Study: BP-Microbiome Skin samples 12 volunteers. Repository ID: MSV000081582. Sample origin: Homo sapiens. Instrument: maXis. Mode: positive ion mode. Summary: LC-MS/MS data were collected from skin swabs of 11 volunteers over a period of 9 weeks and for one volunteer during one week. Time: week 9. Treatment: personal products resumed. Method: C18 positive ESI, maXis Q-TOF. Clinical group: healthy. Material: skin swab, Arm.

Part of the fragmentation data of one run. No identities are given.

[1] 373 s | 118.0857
101.024(16) | 118.086(100)

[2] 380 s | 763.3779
177.121(3) | 199.031(4) | 299.167(3) | 321.144(15) | 365.135(18) | 366.136(6) | 421.232(100) | 421.289(7) | 421.389(4) | 422.237(23) | 422.324(3) | 423.240(9) | 565.244(4) | 631.393(3)

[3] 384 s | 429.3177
93.071(37) | 109.103(57) | 112.968(32) | 119.083(27) | 166.127(25) | 243.090(26) | 261.171(32) | 309.277(48) | 333.175(26) | 345.190(27) | 398.200(25) | 400.122(29) | 427.241(31) | 429.314(100)

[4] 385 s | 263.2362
109.106(30) | 113.135(52) | 121.103(42) | 129.129(60) | 143.082(33) | 163.143(42) | 179.183(51) | 211.146(31) | 212.089(30) | 218.195(45) | 219.221(32) | 244.136(33) | 245.226(79) | 263.240(100)

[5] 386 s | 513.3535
133.108(38) | 140.071(33) | 165.025(30) | 187.095(31) | 188.915(31) | 225.150(34) | 244.266(29) | 257.110(30) | 302.330(35) | 377.727(32) | 398.278(31) | 430.328(29) | 511.339(46) | 513.353(100)

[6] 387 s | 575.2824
149.030(6) | 163.072(7) | 221.135(6) | 295.204(5) | 298.195(5) | 319.224(5) | 320.066(5) | 349.139(5) | 371.874(5) | 455.327(5) | 495.334(5) | 565.887(5) | 571.029(5) | 575.282(100)

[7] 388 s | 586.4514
107.093(27) | 125.120(33) | 133.087(46) | 155.176(41) | 156.188(34) | 177.098(27) | 201.157(26) | 228.122(26) | 257.097(27) | 291.252(26) | 429.150(30) | 569.429(70) | 570.430(36) | 586.456(100)

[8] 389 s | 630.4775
89.061(25) | 133.085(42) | 175.098(31) | 243.075(22) | 284.184(25) | 329.199(28) | 351.144(22) | 356.082(24) | 429.080(24) | 448.353(25) | 613.454(100) | 615.472(33) | 627.397(23) | 630.478(91)

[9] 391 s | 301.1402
90.057(45) | 95.085(41) | 104.878(42) | 109.099(43) | 115.074(38) | 169.161(40) | 196.220(34) | 219.218(42) | 223.022(38) | 265.212(65) | 267.233(46) | 299.189(40) | 299.344(35) | 301.144(100)

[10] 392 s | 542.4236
109.101(41) | 243.158(42) | 277.211(41) | 289.250(40) | 425.215(51) | 443.211(40) | 450.498(41) | 485.183(41) | 505.353(50) | 507.352(59) | 509.372(44) | 525.395(100) | 526.411(50) | 542.425(84)

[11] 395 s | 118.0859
77.283(8) | 110.036(29) | 118.088(100)

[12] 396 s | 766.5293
89.056(29) | 133.084(36) | 147.083(35) | 184.137(32) | 217.145(33) | 329.246(29) | 343.232(30) | 413.174(36) | 414.869(34) | 437.301(32) | 526.386(37) | 639.416(36) | 693.313(29) | 766.526(100)

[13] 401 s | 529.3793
87.045(67) | 89.059(70) | 112.079(52) | 133.085(67) | 166.089(55) | 181.128(52) | 225.132(64) | 243.155(50) | 297.192(52) | 357.776(53) | 510.284(55) | 512.374(55) | 520.873(77) | 521.863(100)

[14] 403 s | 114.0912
94.632(3) | 114.089(100)

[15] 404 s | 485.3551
97.102(65) | 101.058(47) | 133.084(100) | 188.105(53) | 221.140(61) | 247.199(50) | 286.225(50) | 291.733(53) | 392.747(77) | 402.125(47) | 405.320(47) | 466.393(61) | 476.842(47) | 482.398(90)

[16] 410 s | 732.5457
87.044(15) | 89.058(23) | 102.068(16) | 133.084(20) | 177.112(27) | 180.818(15) | 184.072(15) | 198.099(13) | 301.282(25) | 302.278(14) | 353.211(24) | 371.168(15) | 697.446(15) | 732.544(100)

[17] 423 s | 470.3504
89.058(34) | 127.171(24) | 133.084(100) | 134.088(32) | 155.103(25) | 177.114(44) | 309.202(27) | 362.222(36) | 370.724(29) | 373.215(60) | 461.842(78) | 462.347(47) | 462.826(25) | 464.812(25)

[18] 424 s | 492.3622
91.056(62) | 99.119(67) | 124.079(63) | 135.116(62) | 150.134(65) | 168.184(64) | 191.127(61) | 369.287(93) | 384.238(85) | 445.290(60) | 457.358(100) | 484.233(60) | 484.351(61) | 486.340(63)

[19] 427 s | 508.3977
85.065(39) | 97.102(72) | 99.077(38) | 121.101(44) | 123.078(38) | 133.083(68) | 143.109(50) | 161.130(48) | 175.142(40) | 177.111(41) | 281.233(41) | 311.295(100) | 327.200(55) | 473.370(51)

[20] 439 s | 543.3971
89.059(48) | 102.066(51) | 112.922(45) | 133.091(64) | 175.098(50) | 175.146(43) | 340.208(53) | 393.798(50) | 428.261(51) | 526.368(60) | 534.883(76) | 534.923(49) | 535.382(100) | 535.878(51)

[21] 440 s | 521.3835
89.058(48) | 102.069(55) | 133.088(99) | 177.111(69) | 189.162(41) | 221.141(66) | 275.168(39) | 297.226(44) | 328.255(40) | 333.186(53) | 406.239(61) | 512.865(72) | 513.367(100) | 513.855(61)

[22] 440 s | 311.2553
99.115(37) | 107.969(40) | 135.042(45) | 167.175(9) | 209.112(34) | 210.010(26) | 225.111(29) | 265.222(24) | 279.153(43) | 293.219(24) | 311.259(100)

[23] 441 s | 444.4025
82.986(20) | 161.123(19) | 184.888(17) | 187.098(19) | 200.079(17) | 205.130(24) | 242.083(20) | 279.223(17) | 311.294(100) | 312.293(17) | 326.313(17) | 387.143(20) | 398.240(20) | 444.405(53)

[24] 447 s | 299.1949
121.096(26) | 123.128(19) | 137.140(29) | 139.110(21) | 187.824(28) | 218.080(18) | 218.198(23) | 218.868(20) | 227.177(19) | 238.221(19) | 256.244(19) | 273.252(20) | 283.280(20) | 299.197(100)

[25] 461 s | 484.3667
85.101(39) | 133.084(100) | 133.106(38) | 141.164(35) | 143.103(36) | 177.112(48) | 339.713(40) | 362.224(52) | 370.731(59) | 371.235(38) | 475.856(50) | 476.344(37) | 482.368(36) | 482.417(42)

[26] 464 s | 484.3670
130.157(40) | 133.083(43) | 135.100(43) | 177.103(38) | 243.152(62) | 283.180(41) | 335.253(38) | 370.733(60) | 441.347(51) | 475.850(80) | 478.324(41) | 478.872(39) | 481.366(100) | 482.374(65)

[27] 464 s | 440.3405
133.086(100) | 135.118(33) | 147.064(29) | 175.098(33) | 177.140(31) | 188.102(33) | 211.251(32) | 221.134(34) | 293.727(29) | 318.204(34) | 327.712(32) | 329.183(54) | 431.823(38) | 432.325(29)

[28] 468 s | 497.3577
111.114(14) | 133.085(13) | 173.133(15) | 193.160(16) | 283.269(14) | 287.154(12) | 295.162(14) | 381.274(41) | 420.284(12) | 440.344(12) | 479.391(14) | 494.404(12) | 495.819(12) | 497.359(100)

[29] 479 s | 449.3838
82.993(47) | 83.088(35) | 97.110(42) | 173.125(49) | 223.150(48) | 239.148(56) | 239.182(38) | 277.140(35) | 300.287(36) | 345.268(36) | 391.321(47) | 413.300(38) | 433.344(37) | 449.378(100)

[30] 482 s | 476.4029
95.084(56) | 109.101(61) | 133.101(46) | 135.117(62) | 139.124(45) | 151.145(54) | 161.130(72) | 177.159(54) | 215.175(61) | 227.187(70) | 309.275(100) | 310.298(46) | 367.307(47) | 459.362(87)

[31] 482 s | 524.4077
127.151(33) | 159.118(33) | 185.129(33) | 211.095(45) | 240.096(33) | 242.840(40) | 261.155(30) | 283.180(35) | 441.352(43) | 479.392(38) | 507.428(46) | 521.354(32) | 521.363(36) | 524.414(100)

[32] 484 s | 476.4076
103.054(44) | 121.100(49) | 135.118(42) | 145.097(61) | 147.121(100) | 153.130(57) | 161.130(44) | 185.114(56) | 197.134(72) | 216.188(41) | 309.274(44) | 310.275(51) | 435.366(48) | 441.368(48)

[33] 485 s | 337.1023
95.088(48) | 132.984(53) | 149.127(39) | 156.144(35) | 209.190(38) | 267.113(33) | 318.213(28) | 319.299(29) | 321.305(27) | 332.370(20) | 334.410(26) | 335.192(41) | 335.291(41) | 337.100(100)

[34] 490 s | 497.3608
87.053(43) | 87.058(41) | 95.084(41) | 117.090(40) | 191.094(38) | 213.162(40) | 277.190(40) | 379.268(38) | 381.278(100) | 382.278(57) | 423.295(46) | 439.324(89) | 495.416(66) | 497.363(71)

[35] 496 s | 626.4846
101.058(21) | 131.104(20) | 133.086(30) | 143.084(22) | 170.162(22) | 239.118(20) | 292.203(19) | 308.232(18) | 347.199(20) | 581.164(26) | 609.479(28) | 614.958(26) | 624.341(18) | 626.485(100)

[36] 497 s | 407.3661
87.044(100) | 95.087(39) | 109.097(42) | 121.103(41) | 159.113(43) | 168.065(36) | 191.182(45) | 227.174(38) | 228.188(40) | 261.255(47) | 268.850(36) | 371.061(38) | 389.345(50) | 407.372(67)

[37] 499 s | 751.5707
115.112(48) | 173.153(100) | 174.152(25) | 243.181(32) | 271.707(28) | 272.196(26) | 307.746(34) | 327.758(27) | 419.307(26) | 495.174(26) | 506.702(26) | 735.842(27) | 744.089(31) | 751.562(36)

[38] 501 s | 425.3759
81.070(33) | 112.079(31) | 119.085(37) | 121.107(28) | 127.110(28) | 135.116(29) | 149.131(29) | 203.180(32) | 225.162(31) | 241.197(51) | 307.303(40) | 343.295(58) | 423.328(35) | 425.372(100)

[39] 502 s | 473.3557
91.054(84) | 109.097(76) | 120.090(78) | 135.116(72) | 147.121(76) | 167.144(100) | 172.113(69) | 173.123(78) | 175.130(93) | 178.163(73) | 185.139(100) | 279.086(70) | 361.160(95) | 421.369(91)

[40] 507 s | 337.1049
104.076(60) | 145.096(34) | 151.093(48) | 268.906(30) | 292.260(32) | 294.934(47) | 301.280(48) | 307.196(28) | 315.149(27) | 319.289(43) | 320.287(38) | 335.192(45) | 335.229(45) | 337.109(100)

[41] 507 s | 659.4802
89.058(100) | 133.086(79) | 138.134(48) | 247.174(49) | 329.243(63) | 331.052(41) | 334.279(49) | 374.224(46) | 443.379(42) | 650.966(54) | 651.488(44) | 652.960(48) | 653.435(42) | 659.483(68)

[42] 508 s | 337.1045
140.068(39) | 151.095(42) | 211.904(38) | 218.862(26) | 220.932(31) | 235.236(25) | 253.904(4) | 257.235(32) | 311.893(32) | 319.203(29) | 319.285(38) | 337.105(100)

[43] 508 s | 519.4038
75.985(50) | 115.112(79) | 117.091(73) | 173.154(100) | 174.156(80) | 175.148(46) | 185.134(49) | 214.153(59) | 231.193(51) | 270.218(44) | 381.337(54) | 459.386(47) | 517.374(44) | 519.407(80)

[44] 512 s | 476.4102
81.069(91) | 90.975(80) | 95.088(79) | 110.107(79) | 137.129(79) | 145.182(100) | 164.155(75) | 174.131(78) | 193.158(91) | 200.194(79) | 254.142(88) | 285.234(91) | 338.322(82) | 423.352(76)

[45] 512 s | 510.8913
115.111(80) | 117.092(33) | 136.148(25) | 145.124(22) | 173.115(27) | 173.153(100) | 175.130(23) | 204.160(20) | 231.194(30) | 233.173(27) | 269.718(24) | 291.217(23) | 330.242(20) | 342.768(20)

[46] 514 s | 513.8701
81.029(30) | 115.112(100) | 116.113(29) | 117.090(71) | 173.153(65) | 175.134(42) | 185.131(31) | 217.157(31) | 231.197(64) | 233.178(40) | 249.206(51) | 251.178(28) | 328.212(29) | 448.235(29)

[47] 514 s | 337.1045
81.085(29) | 111.115(22) | 121.099(14) | 184.891(26) | 187.119(11) | 246.040(18) | 253.904(17) | 321.690(13) | 337.106(100)

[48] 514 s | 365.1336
90.979(24) | 182.823(25) | 250.841(16) | 259.074(10) | 289.825(4) | 296.863(29) | 311.163(30) | 319.281(34) | 320.870(25) | 329.910(14) | 347.314(36) | 365.136(100)

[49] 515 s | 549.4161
89.060(63) | 101.074(40) | 102.068(46) | 137.131(40) | 141.167(43) | 144.111(38) | 146.098(43) | 185.110(40) | 247.199(56) | 356.289(41) | 519.377(43) | 540.898(100) | 541.901(57) | 544.413(45)

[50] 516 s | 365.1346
135.109(48) | 184.883(50) | 219.860(35) | 248.125(42) | 268.212(33) | 295.091(32) | 296.859(29) | 303.077(36) | 310.203(35) | 347.313(37) | 348.248(36) | 363.245(44) | 363.314(41) | 365.133(100)

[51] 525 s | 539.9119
99.082(25) | 115.112(47) | 117.090(79) | 173.154(100) | 174.159(26) | 175.134(23) | 185.138(15) | 191.167(27) | 214.155(23) | 231.197(50) | 233.176(14) | 241.197(14) | 291.215(32) | 493.413(14)

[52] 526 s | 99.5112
99.095(100)

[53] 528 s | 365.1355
90.975(39) | 95.062(27) | 101.062(47) | 137.124(25) | 140.075(22) | 151.098(31) | 161.133(23) | 216.911(21) | 226.948(23) | 252.879(44) | 320.280(31) | 347.315(25) | 363.230(27) | 365.139(100)

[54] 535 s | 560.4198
115.110(48) | 117.091(100) | 133.082(24) | 135.000(25) | 137.127(25) | 151.122(27) | 174.174(25) | 226.949(25) | 264.889(32) | 311.089(31) | 351.823(26) | 419.306(25) | 441.113(25) | 527.308(30)

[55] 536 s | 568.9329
81.031(16) | 107.113(12) | 115.110(100) | 117.091(42) | 173.153(94) | 174.159(12) | 175.133(28) | 183.178(12) | 231.196(25) | 233.174(38) | 243.177(19) | 269.714(18) | 387.284(17) | 552.491(19)

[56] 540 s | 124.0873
122.981(19) | 123.060(22) | 123.093(29) | 123.965(32) | 124.037(29) | 124.087(100)

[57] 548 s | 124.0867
83.060(9) | 124.086(100)

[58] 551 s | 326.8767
90.975(54) | 158.963(100) | 160.911(39) | 190.904(37) | 195.100(32) | 218.915(29) | 231.857(34) | 233.929(30) | 249.862(39) | 257.895(29) | 268.965(37) | 282.846(34) | 283.183(36) | 325.226(30)

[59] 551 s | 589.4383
115.081(59) | 117.088(55) | 173.151(50) | 210.117(56) | 233.200(53) | 272.202(54) | 284.811(75) | 305.258(66) | 308.231(52) | 341.775(52) | 412.379(53) | 457.338(56) | 459.324(100) | 495.851(65)

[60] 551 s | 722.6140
226.890(16) | 255.232(100) | 255.271(13) | 256.239(26) | 280.230(14) | 283.266(20) | 284.272(13) | 295.255(14) | 309.979(12) | 366.252(13) | 416.864(13) | 553.317(15) | 685.952(15) | 722.614(59)
